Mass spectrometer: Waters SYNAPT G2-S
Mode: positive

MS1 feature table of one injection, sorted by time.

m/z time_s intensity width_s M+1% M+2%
218.835 587 2.9e2 25 - -
601.272 587 2.6e2 20 - -
705.130 591 2.5e3 25 65 77
684.201 591 1.6e3 28 - -
216.837 591 1.2e3 68 - -
201.074 591 1.1e3 192 - -
712.236 591 6.4e2 16 - -
247.167 591 5.3e2 112 - -
138.055 591 5.2e2 68 - -
229.156 591 5.2e2 48 - -
300.789 591 5.2e2 45 - -
336.837 591 4.7e2 84 - -
250.178 591 3.9e2 92 - -
705.507 591 3.3e2 32 - -
298.243 591 3.1e2 20 - -
631.273 591 3.0e2 73 - -
317.121 595 2.7e3 244 - -
685.202 595 1.2e3 20 58 -
190.135 595 4.1e2 51 - -
274.097 595 3.5e2 60 - -
549.193 595 2.5e2 16 - -
203.130 595 2.4e2 56 - -
637.241 595 2.4e2 25 - -
385.271 600 1.4e3 20 - -
315.178 600 6.9e2 112 - -
449.199 600 5.8e2 81 - -
260.896 600 5.8e2 41 - -
333.152 600 5.7e2 76 - -
402.357 600 4.1e2 79 - -
640.818 600 3.5e2 41 - -
593.220 600 3.1e2 76 - -
672.767 600 2.8e2 40 - -
558.093 600 2.8e2 97 - -
126.078 600 2.7e2 120 - -
301.075 603 1.7e3 117 - -
361.147 603 1.7e3 244 - -
166.084 603 1.5e3 109 - -
171.100 603 1.4e3 137 - -
261.110 603 1.2e3 113 - -
182.058 603 1.2e3 121 - -
199.181 603 1.2e3 101 - -
176.119 603 7.5e2 173 - -
303.105 603 5.3e2 65 - -
229.069 603 5.1e2 69 - -
240.003 603 3.8e2 79 - -
227.125 603 3.4e2 68 - -
466.319 607 1.3e3 20 - -
787.585 607 6.1e2 25 - -
189.114 607 5.5e2 71 - -
366.139 607 4.9e2 61 - -
304.303 607 4.3e2 20 - -
193.133 607 4.1e2 191 - -
285.131 607 3.9e2 91 - -
259.115 607 3.7e2 53 - -
457.268 607 3.4e2 33 - -
241.106 607 2.9e2 25 - -
391.157 607 2.8e2 35 - -
141.102 607 2.7e2 51 - -
621.271 607 2.6e2 87 - -
126.103 607 2.5e2 48 - -
215.126 611 2.5e3 244 22 -
284.295 611 1.7e3 16 - -
255.121 611 5.3e2 92 - -
148.113 611 5.1e2 269 - -
318.122 611 4.1e2 53 - -
187.144 611 4.0e2 23 - -
489.192 611 3.3e2 104 - -
274.168 611 3.0e2 69 - -
284.331 611 2.8e2 28 - -
273.094 615 2.2e3 239 - -
289.125 615 8.5e2 51 - -
383.314 615 6.5e2 20 - -
831.683 615 5.7e2 52 - -
373.221 615 4.0e2 64 - -
166.134 615 4.0e2 64 - -
133.077 615 3.6e2 145 - -
204.122 615 3.4e2 21 - -
461.140 615 2.2e2 36 - -
262.181 615 1.9e2 31 - -
187.127 619 1.3e3 96 - -
174.128 619 1.1e3 137 - -
245.100 619 9.3e2 244 - -
410.846 619 6.8e2 20 - -
215.089 619 6.2e2 148 - -
384.844 619 5.1e2 72 - -
289.129 619 3.9e2 72 - -
277.105 619 3.7e2 64 - -
165.139 619 3.4e2 187 - -
262.112 619 3.1e2 40 - -
192.113 619 3.0e2 53 - -
347.130 623 4.8e2 23 - -
598.838 623 4.7e2 43 - -
124.076 623 3.9e2 53 - -
154.099 623 3.4e2 69 - -
368.424 623 2.8e2 76 - -
271.152 628 8.2e2 68 - -
230.248 628 7.9e2 68 - -
180.114 628 4.8e2 95 - -
498.903 628 4.0e2 52 - -
259.152 628 3.8e2 120 - -
